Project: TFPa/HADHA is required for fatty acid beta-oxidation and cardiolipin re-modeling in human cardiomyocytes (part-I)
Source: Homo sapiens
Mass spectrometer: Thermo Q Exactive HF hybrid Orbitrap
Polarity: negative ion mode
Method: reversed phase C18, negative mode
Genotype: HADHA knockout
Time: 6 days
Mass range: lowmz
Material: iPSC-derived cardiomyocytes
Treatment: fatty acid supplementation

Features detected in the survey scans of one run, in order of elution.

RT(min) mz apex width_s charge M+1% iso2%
1.67 636.3500 2.4e5 4 1 32 -
1.67 571.3378 2.3e5 4 1 42 -
1.67 215.8961 1.4e5 6 - - -
1.68 505.2553 2.1e5 4 1 30 -
1.68 570.3417 2.1e5 4 - - -
1.68 652.3454 1.3e5 3 - - -
1.69 211.2287 1.4e5 8 - - -
1.70 158.9381 1.5e5 10 - - -
1.70 212.9257 1.2e5 9 - - -
1.71 462.2993 9.4e5 5 1 31 -
1.71 385.2361 3.2e5 4 1 31 -
1.72 212.0900 4.0e5 93 - - -
1.72 371.2203 1.5e5 4 - - -
1.72 215.8998 1.3e5 4 - - -
1.73 112.9844 1.9e5 36 - - -
1.73 208.3536 1.2e5 6 - - -
1.74 141.0000 4.5e5 13 - - -
1.74 136.0505 1.4e5 38 - - -
1.75 118.0399 5.5e5 9 - - -
1.75 424.3435 2.6e5 3 1 14 -
1.75 470.3485 2.3e5 4 1 17 -
1.76 484.3646 9.2e5 3 1 29 7
1.76 219.1752 1.4e5 4 - - -
1.76 552.3520 1.3e5 4 - - -
1.77 212.1299 7.4e5 10 1 11 -
1.77 212.0967 1.3e5 9 - - -
1.80 122.0348 2.7e5 12 - - -
1.80 243.9532 1.2e5 2 - - -
1.81 417.2437 1.3e5 4 - - -
1.83 325.2385 2.1e5 3 - - -
1.84 361.2363 4.6e5 3 1 23 -
1.84 347.2203 2.4e5 4 - - -
1.84 344.1354 1.8e5 5 - - -
1.84 299.0062 1.5e5 7 - - -
1.84 449.3127 1.5e5 4 - - -
1.85 338.2702 7.5e5 4 1 20 -
1.85 212.0855 7.5e5 23 - - -
1.85 212.1328 6.5e5 2 - - -
1.85 212.0202 5.7e5 2 - - -
1.85 120.0555 4.7e5 17 - - -
1.85 101.9325 3.3e5 8 - - -
1.85 245.1909 2.1e5 4 - - -
1.85 368.2472 1.6e5 4 - - -
1.86 181.0086 1.6e5 13 - - -
1.86 139.0059 1.5e5 4 - - -
1.86 127.0001 7.5e5 13 - - -
1.87 116.9713 2.8e5 24 - - -
1.89 212.1001 1.2e5 12 - - -
1.91 423.2756 8.7e5 4 1 26 -
1.91 413.2467 4.1e5 4 1 25 31
1.91 239.0594 3.5e5 5 - - -
1.91 307.2644 3.0e5 4 1 21 -
1.91 121.9429 1.5e5 23 - - -
1.92 119.9458 4.5e5 26 - - -
1.92 121.0395 2.0e5 2 - - -
1.95 116.9273 9.3e5 6 - - -
1.96 212.1307 7.2e5 9 - - -
1.96 212.0590 4.3e5 26 - - -
1.97 472.3645 5.0e5 4 1 28 -
1.97 130.0399 4.7e5 46 - - -
1.97 426.3592 3.7e5 3 1 21 -
1.97 399.2753 3.6e5 3 1 30 -
1.97 142.0400 2.6e5 93 - - -
1.97 554.3677 2.6e5 4 - - -
1.97 568.3838 1.9e5 4 1 39 -
1.97 389.2468 1.8e5 3 - - -
1.97 442.3903 1.2e5 2 - - -
1.98 106.0398 5.7e5 3 - - -
1.98 118.0399 5.7e5 18 - - -
1.98 212.9265 1.3e5 3 - - -
2.00 267.2330 2.3e5 7 1 13 -
2.01 106.0398 5.1e5 2 1 6 -
2.01 212.0557 2.6e5 6 - - -
2.01 212.0968 1.3e5 12 - - -
2.04 106.0398 5.7e5 5 - - -
2.04 463.3073 2.1e5 3 1 29 -
2.04 136.8906 1.6e5 6 - - -
2.05 116.9273 9.0e5 5 - - -
2.05 558.3338 1.6e5 4 - - -
2.06 212.1294 6.7e5 3 1 10 -
2.06 568.3625 5.7e5 4 1 31 -
2.08 413.2911 2.3e5 4 1 37 -
2.09 141.0000 4.5e5 16 1 7 -
2.09 393.2847 1.2e5 24 - - -
2.11 309.2801 3.2e5 3 1 22 -
2.11 512.3959 1.9e5 3 1 40 -
2.13 118.0399 5.0e5 4 - - -
2.13 122.0348 2.9e5 34 - - -
2.13 558.3206 1.2e5 3 - - -
2.13 112.9844 2.0e5 15 - - -
2.13 215.8998 1.3e5 5 - - -
2.13 208.3507 1.3e5 2 - - -
2.14 134.8935 4.4e5 12 - - -
2.15 106.0398 5.5e5 3 - - -
2.15 119.9458 5.0e5 7 - - -
2.17 211.2297 1.6e5 1 - - -
2.17 212.9266 1.6e5 3 - - -
2.18 222.9363 1.2e5 7 - - -
2.18 211.2268 1.3e5 6 - - -
2.19 208.3554 1.2e5 3 - - -
